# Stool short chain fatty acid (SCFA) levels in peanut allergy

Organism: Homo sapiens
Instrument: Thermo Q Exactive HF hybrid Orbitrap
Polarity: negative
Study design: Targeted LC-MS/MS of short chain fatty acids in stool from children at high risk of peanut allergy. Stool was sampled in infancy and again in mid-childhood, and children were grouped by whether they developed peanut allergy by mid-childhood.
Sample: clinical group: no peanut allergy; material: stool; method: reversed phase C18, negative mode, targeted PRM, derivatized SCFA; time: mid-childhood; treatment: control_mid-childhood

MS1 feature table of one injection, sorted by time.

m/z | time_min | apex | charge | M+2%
329.1549 | 5.73 | 2.2e4 | - | -
216.9370 | 5.73 | 1.3e4 | - | -
185.9156 | 5.73 | 9.2e3 | - | -
317.9515 | 5.74 | 1.5e4 | - | -
305.9939 | 5.74 | 2.0e4 | - | -
340.0032 | 5.74 | 1.6e4 | - | -
226.9972 | 5.74 | 1.6e4 | - | -
174.9967 | 5.74 | 1.0e4 | - | -
297.9621 | 5.75 | 2.3e4 | - | -
197.8116 | 5.75 | 2.2e4 | - | -
315.0121 | 5.75 | 1.7e4 | - | -
182.9767 | 5.75 | 1.2e4 | - | -
297.9778 | 5.76 | 1.6e4 | - | -
407.9708 | 5.76 | 1.6e4 | - | -
307.0016 | 5.76 | 1.6e4 | - | -
263.0481 | 5.76 | 1.5e4 | - | -
157.8708 | 5.76 | 1.2e4 | - | -
188.9070 | 5.76 | 1.6e4 | - | -
332.9223 | 5.76 | 2.1e4 | - | -
447.0527 | 5.76 | 1.8e4 | - | -
308.1469 | 5.76 | 1.6e4 | - | -
266.0671 | 5.77 | 2.2e4 | - | -
328.9512 | 5.77 | 2.1e4 | - | -
407.9909 | 5.77 | 1.4e4 | - | -
273.0924 | 5.77 | 2.5e4 | - | -
214.8789 | 5.77 | 2.3e4 | - | -
343.0017 | 5.77 | 1.8e4 | - | -
425.0990 | 5.77 | 1.8e4 | - | -
156.0658 | 5.77 | 1.3e4 | - | -
209.9266 | 5.78 | 2.5e4 | - | -
371.9833 | 5.78 | 2.3e4 | - | -
394.8915 | 5.78 | 1.9e4 | - | -
250.1450 | 5.78 | 1.5e4 | - | -
270.0734 | 5.78 | 1.3e4 | - | -
445.0523 | 5.78 | 2.6e4 | - | -
173.0812 | 5.78 | 2.6e4 | - | -
224.9992 | 5.78 | 2.3e4 | - | -
200.1659 | 5.78 | 2.2e4 | - | -
159.8931 | 5.78 | 1.9e4 | - | -
282.0734 | 5.78 | 1.9e4 | - | -
188.8873 | 5.78 | 1.6e4 | - | -
163.9406 | 5.78 | 1.6e4 | - | -
302.8993 | 5.78 | 1.5e4 | - | -
453.0550 | 5.79 | 2.1e4 | - | -
302.9750 | 5.79 | 1.5e4 | - | -
326.1361 | 5.80 | 1.9e4 | - | -
160.8919 | 5.80 | 1.3e4 | - | -
399.9575 | 5.80 | 1.1e4 | - | -
183.0269 | 5.80 | 9.6e3 | - | -
318.9222 | 5.80 | 9.1e3 | - | -
294.9432 | 5.80 | 1.8e4 | - | -
191.1077 | 5.80 | 1.3e4 | - | -
411.8937 | 5.80 | 1.1e4 | - | -
337.8891 | 5.80 | 9.9e3 | - | -
303.9829 | 5.80 | 9.6e3 | - | -
327.9743 | 5.81 | 2.2e4 | - | -
178.8148 | 5.81 | 1.7e4 | - | -
176.8167 | 5.81 | 1.7e4 | - | -
172.0972 | 5.81 | 1.6e4 | - | -
199.8990 | 5.81 | 1.5e4 | - | -
157.8713 | 5.81 | 1.0e4 | - | -
344.9362 | 5.81 | 8.3e3 | - | -
300.9322 | 5.81 | 2.2e4 | - | -
233.9467 | 5.81 | 1.6e4 | - | -
372.9023 | 5.81 | 1.5e4 | - | -
232.9318 | 5.81 | 1.5e4 | - | -
286.9085 | 5.81 | 1.5e4 | - | -
265.0309 | 5.81 | 1.4e4 | - | -
157.0498 | 5.81 | 1.1e4 | - | -
181.0157 | 5.81 | 1.1e4 | - | -
335.8966 | 5.81 | 1.0e4 | - | -
254.9266 | 5.82 | 1.6e4 | - | -
282.9538 | 5.82 | 1.1e4 | - | -
256.9553 | 5.82 | 2.0e4 | - | -
209.9351 | 5.82 | 1.7e4 | - | -
222.0883 | 5.82 | 1.2e4 | - | -
424.8188 | 5.82 | 1.2e4 | - | -
311.9346 | 5.82 | 1.1e4 | - | -
236.7589 | 5.82 | 1.1e4 | - | -
193.3414 | 5.82 | 7.8e3 | - | -
248.9000 | 5.83 | 1.1e4 | - | -
207.9841 | 5.83 | 6.8e3 | - | -
181.9371 | 5.83 | 9.6e3 | - | -
387.8758 | 5.83 | 6.6e3 | - | -
377.8674 | 5.83 | 5.5e3 | - | -
462.8795 | 5.83 | 5.1e3 | - | -
157.8713 | 5.84 | 1.1e4 | - | -
199.9392 | 5.84 | 7.3e3 | - | -
401.1711 | 5.84 | 2.3e4 | - | -
235.9904 | 5.84 | 1.0e4 | - | -
174.0014 | 5.84 | 7.4e3 | - | -
290.8989 | 5.84 | 6.2e3 | - | -
489.8716 | 5.84 | 6.2e3 | - | -
320.8866 | 5.84 | 5.4e3 | - | -
153.0520 | 5.84 | 1.2e4 | - | -
169.0499 | 5.84 | 7.2e3 | - | -
430.9287 | 5.84 | 4.9e3 | - | -
279.9549 | 5.85 | 1.1e4 | - | -
157.8713 | 5.85 | 9.8e3 | - | -
440.8897 | 5.85 | 7.4e3 | - | -
354.8960 | 5.85 | 7.1e3 | - | -
363.8698 | 5.85 | 5.6e3 | - | -
319.9839 | 5.85 | 5.0e3 | - | -
377.8579 | 5.85 | 5.0e3 | - | -
241.9137 | 5.85 | 4.7e3 | - | -
307.9532 | 5.85 | 4.1e3 | - | -
180.9229 | 5.85 | 1.1e4 | - | -
216.9370 | 5.85 | 9.3e3 | - | -
250.8876 | 5.85 | 8.0e3 | - | -
171.1019 | 5.85 | 5.1e3 | - | -
223.9019 | 5.86 | 9.1e3 | - | -
271.0649 | 5.86 | 5.8e3 | - | -
215.0923 | 5.86 | 5.6e3 | - | -
276.9224 | 5.86 | 4.8e3 | - | -
239.0536 | 5.86 | 4.2e3 | - | -
265.9109 | 5.87 | 2.6e4 | - | -
194.1055 | 5.87 | 1.7e4 | - | -
399.9203 | 5.87 | 1.3e4 | - | -
153.9324 | 5.87 | 9.1e3 | - | -
175.9681 | 5.87 | 7.8e3 | - | -
174.9144 | 5.87 | 7.4e3 | - | -
273.9237 | 5.87 | 7.0e3 | - | -
352.8726 | 5.87 | 6.9e3 | - | -
244.8881 | 5.87 | 4.8e3 | - | -
248.8913 | 5.87 | 4.7e3 | - | -
198.1131 | 5.87 | 4.4e3 | - | -
389.8918 | 5.87 | 4.1e3 | - | -
241.8921 | 5.87 | 2.6e4 | - | -
420.8417 | 5.87 | 1.7e4 | - | -
240.9109 | 5.87 | 1.2e4 | - | -
356.8310 | 5.87 | 1.1e4 | - | -
181.9466 | 5.87 | 1.1e4 | - | -
342.8252 | 5.87 | 4.9e3 | - | -
168.9231 | 5.87 | 4.1e3 | - | -
173.1177 | 5.87 | 3.9e3 | - | -
247.9239 | 5.87 | 1.7e4 | - | -
215.9262 | 5.87 | 3.7e3 | - | -
302.0455 | 5.88 | 1.4e4 | - | -
239.1288 | 5.88 | 5.7e3 | - | -
343.8939 | 5.88 | 5.0e3 | - | -
369.9060 | 5.88 | 8.7e3 | - | -
246.1640 | 5.88 | 3.9e3 | - | -
166.0138 | 5.89 | 6.0e3 | - | -
198.9661 | 5.89 | 4.0e3 | - | -
348.8594 | 5.89 | 3.8e3 | - | -
235.9904 | 5.89 | 9.5e3 | - | -
174.9965 | 5.89 | 7.2e3 | - | -
207.9841 | 5.89 | 5.1e3 | - | -
172.9290 | 5.89 | 4.9e3 | - | -
342.9479 | 5.89 | 4.3e3 | - | -
196.9434 | 5.89 | 3.9e3 | - | -
227.0924 | 5.89 | 3.7e3 | - | -
267.9090 | 5.90 | 1.1e4 | - | -
181.0159 | 5.90 | 5.5e3 | - | -
325.1847 | 5.90 | 3.8e3 | - | -
191.9311 | 5.90 | 8.0e3 | - | -
314.8511 | 5.90 | 5.5e3 | - | -
275.9940 | 5.90 | 4.5e3 | - | -
213.9823 | 5.90 | 4.3e3 | - | -
309.8799 | 5.91 | 1.2e4 | - | -
236.1040 | 5.91 | 7.5e3 | - | -
341.9059 | 5.91 | 4.2e3 | - | -
288.0760 | 5.91 | 6.4e3 | - | -
437.8490 | 5.91 | 5.1e3 | - | -
319.8880 | 5.91 | 4.6e3 | - | -
392.8468 | 5.91 | 3.9e3 | - | -
189.8885 | 5.92 | 5.1e3 | - | -
160.8412 | 5.92 | 3.9e3 | - | -
253.1025 | 5.92 | 1.0e4 | - | -
234.1581 | 5.92 | 6.8e3 | - | -
301.9347 | 5.92 | 5.6e3 | - | -
209.8335 | 5.92 | 5.6e3 | - | -
291.8749 | 5.92 | 5.4e3 | - | -
321.9119 | 5.92 | 4.4e3 | - | -
225.0618 | 5.92 | 4.3e3 | - | -
366.0922 | 5.92 | 2.5e4 | 1 | -
235.8616 | 5.92 | 9.7e3 | - | -
186.0015 | 5.92 | 6.2e3 | - | -
365.8894 | 5.92 | 5.5e3 | - | -
187.9340 | 5.92 | 5.4e3 | - | -
222.9061 | 5.92 | 4.9e3 | - | -
210.9497 | 5.92 | 3.9e3 | - | -
385.8682 | 5.92 | 3.9e3 | - | -
253.9552 | 5.93 | 2.4e4 | - | -
259.0139 | 5.93 | 5.1e3 | - | -
328.8948 | 5.93 | 4.7e3 | - | -
246.1641 | 5.93 | 4.6e3 | - | -
304.9179 | 5.93 | 7.6e3 | - | -
181.9169 | 5.93 | 5.3e3 | - | -
261.8512 | 5.94 | 1.4e4 | - | -
265.8902 | 5.94 | 1.4e4 | - | -
154.9897 | 5.94 | 1.1e4 | - | -
180.9230 | 5.94 | 1.1e4 | - | -
303.9323 | 5.94 | 4.1e3 | - | -
154.9457 | 5.94 | 4.0e3 | - | -
255.8223 | 5.94 | 3.8e3 | - | -
205.8394 | 5.94 | 1.4e4 | - | -
163.0393 | 5.94 | 6.7e3 | - | -
166.9426 | 5.94 | 5.7e3 | - | -
322.8933 | 5.94 | 4.7e3 | - | -
